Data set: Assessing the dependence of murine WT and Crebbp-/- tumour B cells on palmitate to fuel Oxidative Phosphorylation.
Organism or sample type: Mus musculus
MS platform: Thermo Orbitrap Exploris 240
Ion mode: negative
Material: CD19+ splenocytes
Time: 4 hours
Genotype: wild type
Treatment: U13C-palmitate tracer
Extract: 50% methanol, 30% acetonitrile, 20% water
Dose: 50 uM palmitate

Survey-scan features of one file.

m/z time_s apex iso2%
245.103 95 9.6e4 -
99.045 95 9.4e4 -
271.119 95 9.4e4 -
240.124 95 9.1e4 -
229.108 95 8.9e4 -
233.103 95 8.0e4 -
324.146 95 7.6e4 -
282.135 95 7.2e4 -
113.061 95 6.8e4 -
326.125 95 6.7e4 -
408.170 95 6.5e4 -
135.045 95 6.3e4 -
114.056 95 6.1e4 -
205.064 96 4.2e5 -
87.045 96 3.2e5 -
389.154 96 2.9e5 -
243.087 96 2.9e5 -
187.061 96 2.8e5 -
201.077 96 2.7e5 -
215.092 96 2.2e5 -
209.045 96 2.2e5 -
91.040 96 2.0e5 -
282.098 96 1.8e5 -
189.077 96 1.2e5 -
240.088 96 9.7e4 -
353.188 96 9.0e4 -
255.087 96 8.9e4 -
198.077 96 7.4e4 -
277.108 96 7.0e4 -
216.088 96 6.2e4 -
138.086 96 5.7e4 -
519.202 96 5.6e4 -
259.082 96 4.7e4 -
195.066 96 4.5e4 -
184.062 97 3.9e5 -
244.119 97 2.8e5 -
372.126 97 2.5e5 -
215.056 97 2.3e5 -
227.092 97 2.1e5 -
147.030 97 1.3e5 -
605.258 97 1.0e5 -
82.961 97 7.6e4 -
402.193 97 6.4e4 -
73.030 98 5.7e5 -
85.030 98 4.7e5 -
168.050 98 4.4e5 -
90.971 98 1.5e5 -
207.066 98 1.4e5 -
229.072 98 1.3e5 -
98.967 98 8.4e4 -
223.075 98 4.9e4 -
192.103 98 4.5e4 -
239.067 98 4.5e4 -
124.040 98 4.1e4 -
627.240 98 3.4e4 -
140.072 99 3.0e5 -
173.046 99 2.0e5 -
527.407 99 9.2e4 -
119.035 99 9.1e4 -
179.035 99 7.1e4 -
174.077 99 7.1e4 -
94.993 99 6.4e4 -
184.109 99 5.8e4 -
90.019 99 5.2e4 -
122.025 99 4.4e4 -
74.025 100 1.4e5 -
100.986 100 1.2e5 -
92.034 100 1.2e5 -
167.054 100 1.0e5 -
79.957 100 9.9e4 -
87.020 100 4.6e4 -
172.993 100 4.3e4 -
146.046 100 3.4e4 -
133.051 101 1.3e5 -
164.035 101 7.5e4 -
191.035 101 6.7e4 -
375.170 101 6.5e4 -
358.142 101 6.2e4 -
357.094 101 4.0e4 -
137.036 101 3.9e4 -
439.116 101 3.3e4 -
266.038 101 6.3e4 -
185.065 101 3.7e4 -
144.975 101 3.4e4 -
102.056 102 2.4e5 -
308.057 102 1.3e5 -
380.186 102 8.8e4 -
343.063 102 6.2e4 -
209.091 102 5.9e4 -
130.051 102 4.1e4 -
127.015 102 3.9e4 -
208.043 102 3.2e4 -
377.142 103 6.9e5 -
206.047 103 6.0e5 -
161.046 103 1.8e5 -
399.124 103 6.8e4 -
166.050 103 5.4e4 -
610.212 103 3.6e4 -
151.040 103 3.4e4 -
140.035 103 3.3e4 -
166.059 104 6.6e4 -
286.013 104 5.4e4 -
268.071 104 5.3e4 -
116.929 105 5.8e5 -
194.906 105 3.2e5 -
143.916 105 5.2e4 -
196.098 105 3.7e4 -
633.259 105 3.6e4 -
355.098 106 3.4e5 -
250.037 106 2.1e5 -
505.151 106 5.5e4 -
519.145 106 3.5e4 -
312.011 107 1.2e5 -
118.051 107 1.1e5 -
166.060 107 6.4e4 -
162.960 107 5.2e4 -
272.019 108 1.4e5 -
378.146 108 9.1e4 -
305.994 108 5.7e4 -
134.047 108 4.6e4 -
111.020 108 4.1e4 -
207.050 108 3.8e4 -
421.168 109 1.6e5 -
290.029 109 1.3e5 -
395.090 109 6.8e4 -
356.101 109 4.4e4 -
156.943 109 3.9e4 -
654.238 109 3.7e4 -
632.256 110 1.4e5 -
165.058 110 9.0e4 -
74.991 111 1.0e5 -
288.058 111 3.6e4 -
527.133 112 6.8e4 -
379.138 112 7.4e4 -
286.010 112 3.5e4 -
106.041 113 4.9e5 -
109.041 113 1.5e5 -
83.025 113 1.1e5 -
97.041 113 6.4e4 -
136.052 113 5.6e4 -
118.041 113 4.0e4 -
556.326 114 4.3e5 -
92.022 114 5.8e4 -
185.112 114 4.7e4 -
393.278 114 3.4e4 -
298.247 114 3.4e4 -
739.511 114 3.4e4 -
584.357 115 2.9e5 -
542.394 115 3.3e4 -
166.051 116 6.2e4 -
168.082 116 5.2e4 -
835.532 116 5.1e4 -
249.023 116 3.8e4 -
299.044 116 3.6e4 -
80.965 117 6.5e5 -
357.047 117 2.0e5 -
443.150 117 3.7e4 -
266.011 117 3.7e4 -
184.968 117 3.6e4 -
71.014 118 1.6e5 -
149.001 118 4.4e4 -
130.087 118 4.2e4 -
93.019 118 3.5e4 -
78.919 119 3.2e4 -
168.050 120 3.4e5 -
872.657 120 3.5e4 -
166.061 120 3.5e4 -
244.985 120 3.3e4 -
89.043 121 5.9e5 -
176.010 121 2.3e5 -
232.925 121 3.4e4 -
179.056 122 4.5e4 -
130.023 122 3.5e4 -
172.958 123 2.5e5 -
220.062 123 1.3e5 -
122.968 123 6.6e4 -
377.983 123 3.7e4 -
165.058 124 1.2e5 -
165.021 124 1.2e5 -
83.025 124 1.1e5 -
95.025 124 8.1e4 -
154.947 124 4.5e4 -
76.988 124 4.3e4 -
188.939 124 4.1e4 -
225.044 124 4.1e4 -
121.041 124 3.8e4 -
162.960 124 3.6e4 -
328.983 124 3.4e4 -
288.058 124 3.4e4 -
89.043 124 6.3e5 -
116.072 124 5.1e4 -
485.069 124 3.4e4 -
100.946 125 2.5e5 -
80.965 126 5.9e5 -
182.964 126 4.4e5 -
228.932 126 3.5e4 -
186.974 126 3.4e4 -
845.573 126 3.4e4 -
75.007 127 4.5e5 -
75.018 127 9.3e4 -
